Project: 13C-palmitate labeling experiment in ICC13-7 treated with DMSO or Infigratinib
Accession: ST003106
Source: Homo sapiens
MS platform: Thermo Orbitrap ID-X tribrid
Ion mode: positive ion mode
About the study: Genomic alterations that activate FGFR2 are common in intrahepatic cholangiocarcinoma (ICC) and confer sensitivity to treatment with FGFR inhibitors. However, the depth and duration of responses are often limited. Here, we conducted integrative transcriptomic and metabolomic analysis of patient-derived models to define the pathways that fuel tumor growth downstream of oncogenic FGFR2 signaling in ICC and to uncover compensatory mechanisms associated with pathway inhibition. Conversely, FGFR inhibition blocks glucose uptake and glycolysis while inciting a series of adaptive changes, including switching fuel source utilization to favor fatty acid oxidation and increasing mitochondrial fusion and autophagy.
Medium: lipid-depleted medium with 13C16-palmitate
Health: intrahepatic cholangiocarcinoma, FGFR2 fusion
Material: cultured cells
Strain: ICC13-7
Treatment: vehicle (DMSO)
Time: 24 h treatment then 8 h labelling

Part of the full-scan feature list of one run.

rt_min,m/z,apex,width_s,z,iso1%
8.26,437.162,3.7e4,24,-,-
8.34,403.180,1.0e6,37,1,14
8.34,404.177,4.1e4,24,-,-
8.34,426.187,3.7e4,24,-,-
8.42,425.162,1.0e5,37,-,-
8.42,429.232,6.1e4,65,1,23
8.50,403.199,1.2e4,23,-,-
8.50,331.147,1.5e3,28,-,-
8.58,400.093,6.3e4,18,-,-
8.58,414.109,1.5e4,18,-,-
8.65,409.246,6.8e6,18,1,19
8.65,411.252,3.6e6,18,1,12
8.65,407.239,3.2e6,18,1,24
8.65,431.227,1.2e5,18,1,34
8.65,433.234,6.1e4,18,-,-
8.65,429.221,4.8e4,18,1,41
8.65,402.089,4.3e4,18,-,-
8.65,410.255,4.0e4,18,-,-
8.65,434.166,3.2e4,28,1,25
8.65,437.170,3.2e4,18,-,-
8.65,408.249,2.3e4,23,-,-
8.65,412.249,1.9e4,18,-,-
8.65,417.217,1.6e4,18,-,-
8.65,432.029,1.2e4,23,-,-
8.65,404.086,9.8e3,23,-,-
8.65,206.130,1.8e3,18,-,-
8.65,204.123,1.7e3,18,1,14
8.73,400.191,4.9e4,37,1,23
8.73,419.214,2.5e4,23,-,-
8.73,439.180,1.7e4,23,-,-
8.73,418.216,1.2e4,28,-,-
8.73,427.378,5.3e3,51,-,-
8.81,303.071,1.5e3,32,1,12
8.81,385.169,1.1e3,42,-,-
8.88,413.124,1.7e5,28,1,21
8.88,415.130,8.5e4,28,1,11
8.88,421.201,7.3e4,18,-,-
8.88,411.125,2.4e4,28,-,-
8.88,289.137,2.1e4,18,1,7
8.88,401.063,2.0e4,18,-,-
8.88,425.200,1.8e4,32,-,-
8.88,301.137,6.2e3,18,1,9
8.96,407.168,2.8e4,23,1,33
8.96,412.199,7.2e3,55,-,-
8.96,401.249,5.9e3,28,-,-
8.96,395.173,8.0e2,18,1,26
9.04,413.200,2.1e5,28,1,14
9.04,422.151,3.1e4,28,-,-
9.04,400.200,2.7e4,32,1,42
9.04,426.196,1.8e4,27,-,-
9.04,369.158,1.8e4,97,1,14
9.04,416.231,1.7e4,23,-,-
9.04,426.187,1.6e4,41,-,-
9.04,411.131,1.4e4,37,-,-
9.04,425.228,1.1e4,23,-,-
9.04,403.217,1.1e4,46,-,-
9.04,351.147,1.0e4,97,1,16
9.04,426.142,9.9e3,32,-,-
9.04,406.164,7.7e3,28,-,-
9.04,402.215,7.6e3,18,-,-
9.04,395.154,3.8e3,46,1,19
9.04,377.143,1.9e3,51,1,19
9.04,383.173,1.4e3,50,1,14
9.04,394.158,9.1e2,51,-,-
9.11,422.205,8.1e5,46,1,15
9.11,418.210,2.6e5,23,1,17
9.11,413.164,2.0e5,23,1,15
9.11,405.101,1.7e5,32,1,12
9.11,430.191,1.6e5,46,1,20
9.11,404.105,1.1e5,27,1,20
9.11,413.184,8.7e4,51,1,20
9.11,427.165,5.8e4,37,-,-
9.11,432.226,5.4e4,37,-,-
9.11,429.195,4.2e4,41,1,24
9.11,434.150,4.1e4,23,1,19
9.11,427.180,3.3e4,46,-,-
9.11,439.071,3.2e4,37,-,-
9.11,407.173,3.1e4,46,-,-
9.11,429.122,2.8e4,46,-,-
9.11,410.254,2.7e4,23,-,-
9.11,409.157,2.3e4,27,-,-
9.11,435.131,2.0e4,37,1,28
9.11,431.384,1.8e4,32,-,-
9.11,406.210,1.7e4,27,-,-
9.11,425.301,1.7e4,23,-,-
9.11,403.108,1.4e4,32,-,-
9.11,401.121,8.8e3,55,-,-
9.11,409.135,7.5e3,32,-,-
9.11,397.115,1.3e3,32,1,13
9.11,361.094,1.3e3,32,1,10
9.11,379.105,1.1e3,37,1,20
9.11,393.120,1.0e3,37,-,-
9.11,370.157,8.4e2,69,-,-
9.19,405.134,2.1e5,46,1,11
9.19,404.195,2.0e5,51,1,16
9.19,412.168,5.5e4,46,1,30
9.19,419.150,5.0e4,46,1,14
9.19,416.373,2.5e4,46,1,32
9.19,422.212,2.4e4,37,-,-
9.19,414.142,2.3e4,23,-,-
9.19,427.136,1.9e4,23,-,-
9.19,433.187,1.7e4,41,-,-
9.19,409.186,1.6e4,41,-,-
9.19,432.152,1.5e4,41,-,-
9.19,411.111,1.3e4,32,-,-
9.19,427.154,1.1e4,32,-,-
9.19,437.110,7.7e3,46,-,-
9.19,402.179,7.7e3,46,-,-
9.19,427.146,5.8e3,51,-,-
9.19,432.259,4.8e3,27,-,-
9.19,217.104,7.5e2,18,-,-
9.26,433.201,8.9e6,27,1,12
9.26,427.161,2.9e6,41,1,13
9.26,409.150,4.8e5,46,1,20
9.26,434.199,3.2e5,27,1,28
9.26,422.111,5.2e4,18,1,41
9.26,413.139,2.2e4,51,-,-
9.26,400.244,2.0e4,37,-,-
9.26,404.231,1.9e4,37,-,-
9.26,406.134,1.6e4,27,-,-
9.26,438.235,1.1e4,32,-,-
9.26,419.316,1.1e4,56,-,-
9.26,402.186,8.7e3,50,-,-
9.26,425.195,8.1e3,55,-,-
9.26,414.182,6.5e3,41,-,-
9.26,373.169,6.3e3,46,1,13
9.26,361.169,5.8e3,27,1,15
9.34,435.146,1.6e5,41,-,-
9.34,407.153,1.5e5,27,1,30
9.34,428.160,1.1e5,41,-,-
9.34,422.165,7.1e4,27,1,12
9.34,415.216,6.0e4,37,1,17
9.34,436.167,5.4e4,23,-,-
9.34,435.217,4.2e4,23,-,-
9.34,425.145,2.2e4,23,-,-
9.34,410.150,2.1e4,41,-,-
9.34,420.190,2.0e4,51,-,-
9.34,410.146,1.7e4,23,-,-
9.34,439.179,1.7e4,32,-,-
9.34,433.228,1.3e4,41,-,-
9.34,415.137,1.2e4,51,-,-
9.34,413.144,8.1e3,70,-,-
9.34,420.225,7.5e3,32,-,-
9.34,413.190,7.3e3,41,-,-
9.34,414.321,6.9e3,69,-,-
9.34,424.363,6.3e3,46,-,-
9.34,418.165,5.8e3,46,-,-
9.42,408.149,6.0e5,27,-,-
9.42,426.160,4.0e5,27,-,-
9.42,402.196,9.8e4,41,-,-
9.42,425.163,8.4e4,27,1,27
9.42,436.221,8.2e4,51,-,-
9.42,421.169,2.1e4,32,-,-
9.42,436.269,1.4e4,23,-,-
9.42,422.172,1.1e4,23,-,-
9.42,422.161,8.7e3,46,-,-
9.42,427.117,7.5e3,41,-,-
9.42,428.212,6.3e3,55,-,-
9.49,417.169,8.2e4,18,-,-
9.49,428.203,5.7e4,18,1,34
9.49,425.139,5.7e4,51,-,-
9.49,410.068,5.1e4,18,-,-
9.49,423.205,4.6e4,46,-,-
9.49,401.184,3.4e4,51,-,-
9.49,415.185,2.2e4,23,2,30
9.49,412.063,2.2e4,18,-,-
9.49,431.184,1.7e4,18,-,-
9.49,420.166,1.6e4,14,-,-
9.49,428.236,9.8e3,18,-,-
9.57,436.186,4.5e4,19,-,-
9.57,425.206,2.9e4,33,-,-
9.57,424.186,2.2e4,23,-,-
9.57,438.193,2.0e4,19,1,23
9.57,402.136,1.6e4,28,-,-
9.57,421.185,1.6e4,46,-,-
9.57,400.174,1.0e4,28,-,-
9.57,433.168,7.8e3,28,-,-
9.57,401.139,6.0e3,46,-,-
9.65,438.263,4.1e4,19,-,-
9.65,429.172,3.9e4,28,-,-
9.65,416.236,2.0e4,24,-,-
9.65,415.156,1.7e4,37,-,-
9.65,428.206,1.6e4,42,-,-
9.65,410.232,1.4e4,19,-,-
9.65,430.266,9.0e3,14,-,-
9.73,417.246,1.2e5,19,1,19
9.73,409.212,7.1e4,38,1,22
9.73,432.183,6.2e4,42,-,-
9.73,409.223,1.3e4,19,-,-
9.73,408.179,1.1e4,28,-,-
9.73,387.168,3.9e3,106,-,-
9.73,365.163,3.4e3,74,-,-
9.73,383.173,2.0e3,42,1,19
9.73,395.173,1.3e3,28,-,-
9.81,434.268,4.0e3,24,-,-
9.89,402.227,1.5e4,19,-,-
9.89,428.286,2.6e3,42,-,-
9.89,412.211,2.4e3,24,-,-
9.89,405.174,2.3e3,24,-,-
9.89,436.248,2.3e3,19,-,-
